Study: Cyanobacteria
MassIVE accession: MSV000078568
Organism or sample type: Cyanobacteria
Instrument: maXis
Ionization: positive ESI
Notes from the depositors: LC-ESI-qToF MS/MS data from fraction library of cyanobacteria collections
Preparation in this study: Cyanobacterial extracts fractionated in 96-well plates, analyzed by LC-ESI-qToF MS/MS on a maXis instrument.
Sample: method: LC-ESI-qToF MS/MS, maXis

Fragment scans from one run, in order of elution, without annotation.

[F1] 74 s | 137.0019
134.976 <12>;
132.947 <5>;
125.011 <36>;
124.989 <6>;
123.991 <7>;
121.091 <7>;
121.040 <6>;
120.042 <8>;
117.041 <9>;
117.005 <16>;
116.006 <57>;
115.964 <7>;
114.988 <9>;
108.993 <8>;
107.989 <11>;
107.000 <100>;
101.003 <6>;
99.988 <5>;
98.981 <6>;
97.993 <41>;
73.054 <8>;
70.994 <6>

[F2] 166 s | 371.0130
371.010 <100>;
369.009 <15>;
354.974 <9>;
327.975 <13>;
325.878 <9>;
293.206 <20>;
292.162 <9>;
291.115 <9>;
280.120 <15>;
274.090 <10>;
267.015 <11>;
243.944 <9>;
218.074 <10>;
207.129 <9>;
199.085 <9>;
181.083 <9>;
174.034 <11>;
149.100 <8>;
137.969 <10>;
127.040 <10>;
115.074 <8>;
87.992 <8>

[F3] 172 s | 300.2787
300.278 <100>;
298.153 <3>;
277.999 <2>;
269.929 <3>;
263.734 <4>;
262.111 <3>;
259.934 <3>;
259.054 <3>;
257.246 <6>;
257.124 <3>;
238.110 <2>;
222.022 <2>;
220.101 <5>;
219.101 <4>;
178.053 <3>;
173.832 <2>;
165.009 <2>;
162.974 <4>;
150.092 <4>;
140.140 <6>;
134.944 <3>;
115.080 <2>

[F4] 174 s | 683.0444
683.039 <12>;
643.371 <7>;
586.822 <7>;
449.849 <7>;
419.039 <7>;
390.170 <7>;
372.020 <10>;
367.995 <7>;
355.261 <7>;
355.016 <17>;
354.219 <7>;
354.014 <85>;
353.018 <21>;
352.171 <7>;
352.014 <100>;
323.092 <8>;
304.979 <8>;
297.119 <7>;
296.139 <7>;
292.972 <7>;
282.176 <8>;
254.038 <7>

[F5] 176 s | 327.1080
325.200 <42>;
291.061 <41>;
283.991 <46>;
283.079 <41>;
282.089 <43>;
274.921 <46>;
270.978 <86>;
270.078 <43>;
264.135 <47>;
257.096 <45>;
251.124 <76>;
243.997 <42>;
241.977 <60>;
210.075 <42>;
192.064 <71>;
190.935 <100>;
151.136 <47>;
145.004 <44>;
133.066 <40>;
100.885 <45>;
100.069 <52>;
68.928 <41>

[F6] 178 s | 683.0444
683.045 <4>;
681.033 <4>;
356.020 <4>;
355.016 <19>;
354.014 <89>;
353.020 <23>;
352.016 <100>

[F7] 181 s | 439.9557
439.951 <100>;
437.950 <37>;
431.859 <11>;
362.919 <7>;
360.019 <9>;
304.041 <7>;
301.991 <12>;
299.986 <10>;
298.934 <8>;
284.982 <19>;
283.974 <49>;
281.974 <58>;
256.982 <11>;
255.978 <21>;
254.983 <12>;
253.981 <13>;
212.921 <12>;
204.064 <11>;
203.057 <11>;
188.955 <8>;
174.029 <9>;
141.015 <8>

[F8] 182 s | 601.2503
601.245 <100>;
572.799 <5>;
564.809 <5>;
552.364 <5>;
455.422 <5>;
411.163 <19>;
397.962 <5>;
393.930 <5>;
386.146 <9>;
385.143 <23>;
355.005 <5>;
344.168 <5>;
329.156 <5>;
322.985 <5>;
301.154 <5>;
282.922 <5>;
239.093 <7>;
217.102 <6>;
173.085 <7>;
155.073 <13>;
153.071 <7>;
139.077 <5>

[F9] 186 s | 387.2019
387.200 <100>;
385.208 <16>;
385.170 <22>;
385.029 <10>;
372.034 <13>;
369.164 <18>;
326.377 <11>;
314.983 <10>;
313.899 <9>;
308.181 <13>;
307.005 <9>;
300.976 <13>;
273.154 <10>;
264.862 <15>;
214.903 <9>;
198.952 <9>;
190.065 <13>;
167.037 <9>;
151.072 <9>;
149.025 <9>;
141.067 <10>;
105.067 <11>

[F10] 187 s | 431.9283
431.925 <100>;
430.192 <5>;
430.013 <16>;
429.925 <43>;
429.234 <4>;
429.203 <7>;
429.032 <5>;
428.859 <4>;
391.016 <3>;
389.018 <4>;
388.022 <3>;
354.003 <5>;
349.999 <15>;
323.965 <4>;
303.143 <3>;
302.965 <7>;
300.005 <4>;
298.001 <6>;
293.955 <3>;
291.959 <7>;
271.974 <7>;
269.973 <3>

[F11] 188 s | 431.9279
431.925 <100>;
430.211 <3>;
430.011 <12>;
429.926 <33>;
429.062 <2>;
429.022 <4>;
428.860 <2>;
404.012 <2>;
389.019 <3>;
355.124 <2>;
353.002 <4>;
351.998 <5>;
349.999 <3>;
330.013 <4>;
323.965 <8>;
302.958 <2>;
300.007 <4>;
298.010 <5>;
293.947 <3>;
271.968 <3>;
269.976 <4>;
218.042 <2>

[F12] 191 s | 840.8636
840.858 <3>;
838.863 <3>;
436.041 <2>;
434.927 <6>;
434.053 <4>;
433.923 <37>;
432.929 <12>;
431.925 <100>;
431.188 <2>;
430.928 <7>;
430.014 <5>;
429.927 <34>;
428.012 <4>;
351.998 <5>;
269.967 <2>
